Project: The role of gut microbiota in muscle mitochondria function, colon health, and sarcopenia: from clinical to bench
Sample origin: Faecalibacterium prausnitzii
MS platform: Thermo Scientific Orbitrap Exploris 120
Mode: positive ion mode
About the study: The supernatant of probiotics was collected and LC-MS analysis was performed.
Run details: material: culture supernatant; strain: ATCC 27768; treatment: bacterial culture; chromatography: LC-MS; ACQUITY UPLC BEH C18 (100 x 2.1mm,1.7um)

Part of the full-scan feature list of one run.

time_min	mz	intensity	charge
2.63	103.1	4.0e6	-
2.64	74.1	1.1e7	-
2.64	292.1	6.6e6	-
2.65	203.1	7.3e7	1
2.66	205.1	2.4e8	1
2.66	130.1	3.1e7	-
2.66	70.1	6.3e6	-
2.66	159.1	5.0e6	-
2.67	132.1	6.5e8	1
2.67	86.1	2.4e8	1
2.67	189.1	1.1e8	1
2.67	219.1	8.4e7	1
2.67	700.4	2.8e7	1
2.67	215.1	2.1e7	-
2.67	283.1	1.1e7	-
2.67	146.1	7.8e6	-
2.67	112.1	5.8e6	-
2.67	284.1	4.0e6	1
2.68	496.3	7.6e7	1
2.68	518.3	2.0e7	1
2.68	223.1	1.6e7	-
2.68	714.4	1.5e7	1
2.68	625.4	1.2e7	1
2.68	684.4	1.2e7	1
2.68	243.1	6.0e6	-
2.68	345.2	5.5e6	1
2.68	504.2	3.7e6	-
2.68	533.3	3.5e6	-
2.68	711.4	3.5e6	-
2.69	294.1	1.5e7	1
2.69	765.5	1.0e7	-
2.69	584.3	6.7e6	1
2.69	359.2	6.3e6	-
2.70	562.3	4.0e7	1
2.70	334.2	7.2e6	-
2.70	260.2	3.5e6	-
2.71	104.1	1.2e8	1
2.71	229.2	1.1e8	1
2.71	689.4	3.9e7	1
2.71	252.1	1.0e7	-
2.72	330.2	4.0e6	-
2.75	235.2	1.7e8	1
2.75	221.2	8.5e7	1
2.75	330.1	1.2e7	-
2.76	118.1	3.5e8	1
2.76	352.2	6.3e6	1
2.77	257.1	6.9e6	-
2.78	132.1	4.1e8	1
2.78	247.2	5.9e7	1
2.78	647.4	1.6e7	1
2.78	387.3	1.1e7	1
2.78	246.2	1.0e7	-
2.78	263.1	5.7e6	1
2.79	86.1	1.8e8	1
2.79	397.2	1.8e7	1
2.79	528.3	1.2e7	-
2.79	552.3	7.5e6	-
2.79	252.1	7.3e6	-
2.79	203.1	5.3e6	-
2.81	530.3	1.3e8	1
2.81	270.2	8.0e6	-
2.81	368.2	4.4e6	1
2.82	659.4	4.4e6	-
2.84	279.1	1.3e7	-
2.84	711.4	7.8e6	1
2.84	553.3	6.5e6	1
2.85	652.4	3.1e8	1
2.85	150.1	1.1e8	1
2.85	72.5	1.3e7	-
2.85	330.2	8.2e6	-
2.85	781.5	7.6e6	1
2.85	769.5	4.8e6	1
2.85	72.6	4.5e6	-
2.86	674.4	5.1e7	1
2.86	242.2	2.6e7	1
2.86	266.1	1.1e7	-
2.86	130.1	9.0e6	-
2.86	239.1	7.0e6	-
2.86	237.1	6.8e6	-
2.86	479.2	5.0e6	1
2.86	253.1	4.7e6	-
2.86	893.6	3.4e6	1
2.87	189.1	5.8e7	1
2.87	133.0	3.8e7	1
2.87	805.4	3.3e7	1
2.87	470.3	9.2e6	-
2.87	320.2	5.3e6	1
2.87	465.3	3.6e6	-
2.88	518.3	7.0e6	-
2.88	601.3	5.0e6	1
2.88	604.3	4.5e6	1
2.88	415.3	3.6e6	-
2.89	138.1	2.1e7	1
2.89	286.2	7.7e6	1
2.89	304.2	6.7e6	1
2.90	576.3	2.3e7	1
2.90	442.3	9.0e6	1
2.91	1100.6	3.2e7	1
2.91	175.1	2.1e7	1
2.91	411.3	5.9e6	1
2.91	1122.6	5.6e6	1
2.94	215.1	1.2e8	1
2.94	587.3	4.0e6	-
2.95	260.2	1.0e8	1
2.95	470.3	2.4e7	1
2.95	212.1	1.9e7	1
2.95	486.3	6.8e6	1
2.95	519.3	5.6e6	1
2.95	282.1	3.9e6	-
2.96	205.1	2.7e7	1
2.96	246.1	2.0e7	-
2.96	380.2	4.4e6	1
2.96	402.2	3.7e6	1
2.97	256.2	1.6e7	1
2.98	631.3	6.5e6	1
2.99	246.1	7.7e7	1
2.99	376.2	8.5e6	1
2.99	207.1	4.3e6	-
2.99	201.1	3.5e6	-
3.00	366.2	1.1e8	1
3.00	753.4	8.5e6	1
3.00	276.2	7.8e6	1
3.01	617.3	8.7e6	1
3.01	723.4	4.1e6	1
3.02	118.1	3.1e8	1
3.02	72.1	1.4e8	1
3.02	269.2	1.1e8	1
3.02	706.3	1.9e7	1
3.02	316.2	9.0e6	1
3.02	698.4	8.7e6	1
3.02	306.2	5.4e6	-
3.02	358.2	4.8e6	1
3.02	387.2	4.1e6	1
3.05	254.2	4.8e8	1
3.05	182.1	8.3e7	1
3.05	165.1	2.1e7	-
3.05	229.2	1.1e7	-
3.05	736.4	1.1e7	1
3.05	217.2	6.6e6	1
3.05	371.2	5.8e6	1
3.05	614.3	5.1e6	-
3.05	136.1	5.0e6	-
3.05	425.2	4.2e6	-
3.06	245.1	3.7e6	-
3.06	310.1	3.6e6	-
3.07	206.0	1.8e7	-
3.08	292.1	6.1e6	-
3.08	258.0	3.9e6	-
3.08	401.9	3.7e6	-
3.10	192.0	3.6e7	1
3.11	822.8	3.5e6	1
3.12	332.9	7.1e7	1
3.12	136.9	5.6e7	1
3.12	234.9	5.4e7	1
3.12	116.1	2.7e7	1
3.12	528.8	2.3e7	1
3.12	626.8	2.0e7	1
3.12	387.9	1.7e7	1
3.12	430.9	1.5e7	1
3.12	681.9	1.2e7	1
3.12	583.9	1.1e7	1
3.12	628.8	1.0e7	1
3.12	530.8	1.0e7	1
3.12	290.0	8.8e6	1
3.12	485.9	8.8e6	1
3.12	724.8	6.4e6	1
3.12	683.9	5.8e6	-
3.12	432.9	5.5e6	-
3.12	585.9	5.0e6	1
3.12	779.8	3.7e6	1
3.12	726.8	3.7e6	1
3.13	176.9	1.3e7	-
3.13	94.9	3.6e6	-
3.16	196.0	6.3e6	1
3.16	158.1	6.1e6	1
3.19	508.2	2.3e7	1
3.19	546.2	4.1e6	1
3.20	254.2	6.9e7	1
3.20	674.3	5.1e7	1
3.20	712.3	4.2e7	1
3.20	1124.6	1.4e7	1
3.20	1162.6	7.0e6	1
3.20	603.3	4.3e6	1
3.20	303.2	3.8e6	1
3.21	751.4	1.4e7	1
3.21	245.2	9.0e6	1
3.21	221.1	7.1e6	-
3.21	525.3	5.1e6	1
3.21	230.1	3.5e6	-
3.22	254.2	8.8e7	1
3.22	161.1	1.1e7	1
3.23	482.2	4.9e6	1
3.23	575.3	4.7e6	-
3.24	191.1	7.5e6	1
3.27	555.2	7.0e6	1
3.27	444.2	6.7e6	1
3.27	346.1	6.4e6	-
3.28	758.4	4.8e7	1
3.28	491.2	8.6e6	1
3.28	202.1	3.7e6	-
3.29	796.4	2.6e7	1
3.29	85.1	1.2e7	-
3.29	217.1	1.2e7	1
3.29	797.4	1.1e7	1
3.29	1025.6	7.8e6	1
3.30	226.2	3.9e7	1
3.31	397.2	1.4e7	1
3.33	187.1	2.7e7	1
3.33	288.2	2.3e7	1
3.33	258.1	1.6e7	1
3.33	267.1	1.3e7	1
3.33	399.2	6.3e6	1
3.33	575.3	5.0e6	1
3.33	360.2	4.5e6	1
3.33	294.2	4.0e6	-
3.33	343.2	3.9e6	1
3.34	147.1	4.3e6	-
3.36	207.1	5.4e6	-
3.37	730.4	6.1e7	1
3.37	588.3	1.9e7	1
3.37	659.3	1.0e7	1
3.37	545.3	4.5e6	1
3.38	681.3	5.3e6	1
3.40	225.0	6.1e6	-
3.40	843.4	6.0e6	1
3.40	821.4	4.6e6	1
3.42	90.1	7.8e6	-
3.43	298.0	8.7e7	1
3.43	134.0	4.9e7	1
3.43	462.0	3.8e7	1
3.43	544.0	3.8e7	1
3.43	626.0	2.9e7	1
3.43	380.0	2.5e7	1
3.43	708.0	2.4e7	1
3.43	790.0	1.5e7	1
3.43	327.1	1.3e7	-
3.43	573.1	1.1e7	-
3.43	872.0	1.1e7	1
3.43	216.0	9.9e6	-
3.43	491.1	9.7e6	-
3.43	655.1	8.5e6	-
3.43	737.1	7.6e6	-
3.43	582.5	6.8e6	-
3.43	322.0	6.8e6	-
3.43	409.1	6.3e6	-
3.43	486.0	6.0e6	-
3.43	404.0	5.8e6	-
3.43	623.5	5.7e6	-
3.43	245.0	5.4e6	-
3.43	954.0	5.2e6	1
3.43	256.0	4.8e6	-
3.43	664.5	4.3e6	-
3.43	638.0	3.8e6	-
3.43	734.5	3.7e6	-
3.43	746.5	3.5e6	-
3.44	269.0	3.2e8	1
3.44	105.0	1.1e8	1
3.44	433.0	1.1e8	1
3.44	187.0	1.0e8	1
3.44	515.0	9.4e7	1
3.44	351.0	8.2e7	1
3.44	597.0	6.4e7	1
3.44	679.0	4.7e7	1
3.44	761.0	2.9e7	1
3.44	843.0	2.1e7	1
3.44	293.0	2.0e7	1
3.44	539.0	1.6e7	1
3.44	227.0	1.6e7	1
3.44	621.0	1.4e7	1
3.44	703.0	1.4e7	-
3.44	457.0	1.4e7	1
3.44	375.0	1.2e7	1
3.44	785.0	1.2e7	1
3.44	568.0	1.1e7	1
3.44	925.0	1.1e7	1
3.44	650.0	1.1e7	1
3.44	732.0	8.4e6	1
3.44	867.0	7.4e6	1
3.44	814.0	6.5e6	1
3.44	1007.0	6.3e6	1
3.44	896.0	5.3e6	-
3.44	609.0	5.2e6	-
3.44	527.0	5.1e6	-
3.44	691.0	5.0e6	1
3.44	949.0	5.0e6	1
3.44	541.5	4.5e6	-
3.44	705.5	3.8e6	1
3.44	802.0	3.7e6	1
3.44	816.5	3.6e6	-
3.47	129.0	1.2e7	-
3.47	656.0	6.2e6	-
3.47	738.0	4.5e6	1
3.47	176.0	3.7e6	-
3.48	164.0	4.2e7	-
3.48	328.0	2.3e7	1
3.48	492.0	1.2e7	1
3.48	410.0	1.1e7	-
3.48	574.0	1.0e7	1
3.48	246.0	9.6e6	-
3.48	120.1	6.8e6	-
3.51	162.1	4.9e7	1
3.51	184.1	4.4e7	1
3.52	228.1	1.9e7	1
3.52	389.2	3.5e6	-
3.53	668.4	9.4e6	1
3.53	690.3	6.3e6	1
3.53	282.2	4.2e6	-
3.53	305.1	4.0e6	-
3.53	118.1	3.5e6	-
3.54	260.2	2.2e7	-
3.54	395.2	9.9e6	1
3.54	585.3	9.7e6	1
3.54	146.1	9.4e6	-
3.54	227.1	6.9e6	-
3.54	371.2	5.1e6	-
3.54	607.3	4.7e6	1
3.56	274.2	3.6e7	1
3.56	1030.5	1.0e7	1
3.56	1008.6	9.3e6	1
3.56	234.1	6.0e6	-
3.56	256.1	4.3e6	1
3.56	332.2	3.8e6	1
3.57	261.1	6.9e7	1
3.57	283.1	1.5e7	-
3.57	129.1	9.8e6	-
3.57	836.9	4.6e6	1
3.58	182.1	9.2e6	-
3.58	561.3	5.7e6	1
3.58	847.9	5.1e6	1
3.58	848.4	4.7e6	1
3.58	837.4	4.2e6	1
3.58	76.0	3.5e6	-
3.59	176.1	2.9e7	1
3.59	604.3	1.3e7	1
3.59	341.1	5.3e6	-
3.59	385.2	4.4e6	1
3.60	166.1	3.3e7	1
3.60	188.0	2.2e7	1
3.60	319.2	9.0e6	1
3.60	650.3	8.2e6	1
3.60	628.3	7.8e6	1
3.60	266.1	7.3e6	1
3.60	245.1	6.9e6	-
3.60	279.1	4.4e6	1
3.60	610.3	4.4e6	1
3.61	247.1	8.8e6	-
3.62	230.1	2.0e7	1
3.62	755.4	1.7e7	1
3.62	777.4	8.1e6	1
3.62	284.1	4.9e6	1
3.62	348.2	3.9e6	1
3.62	678.3	3.6e6	-
3.63	614.3	5.9e6	1
3.63	331.2	4.1e6	-
3.64	260.1	1.2e7	-
3.64	753.4	1.0e7	1
3.64	775.4	8.1e6	1
3.65	217.1	1.4e7	1
3.67	455.2	3.9e7	1
3.67	477.2	1.8e7	1
3.67	253.1	8.5e6	-
3.67	147.1	7.1e6	-
3.67	587.3	4.4e6	-
3.67	229.2	3.9e6	-
3.67	931.4	3.4e6	1
3.68	133.1	4.5e7	1
3.68	679.3	2.8e7	1
3.68	104.1	1.8e7	-
3.68	701.3	8.3e6	1
3.68	87.0	5.4e6	-
3.68	213.1	4.1e6	-
3.68	86.1	3.7e6	-
3.69	247.1	3.3e7	1
3.69	200.1	1.9e7	1
3.69	560.3	1.7e7	1
3.69	110.1	1.3e7	1
3.69	642.3	1.1e7	1
3.69	203.1	1.1e7	-
3.69	157.1	1.1e7	1
3.69	106.0	9.9e6	-
3.69	664.3	4.9e6	1
3.69	178.1	4.9e6	-
3.69	582.3	3.9e6	1
3.70	389.2	1.7e7	1
3.70	571.3	6.5e6	1
3.70	182.1	5.9e6	1
3.70	270.2	4.9e6	-
3.71	246.2	8.1e7	-
3.71	357.2	8.6e6	-
3.71	855.5	5.8e6	1
3.71	168.1	5.8e6	1
3.72	813.4	8.7e6	1
3.72	146.1	7.8e6	-
3.73	925.6	3.4e6	-
3.74	525.3	3.8e7	-
3.74	233.1	1.4e7	1
3.74	190.1	4.2e6	1
3.75	724.3	5.6e6	1
3.75	347.2	3.8e6	-
3.76	446.2	5.1e7	1
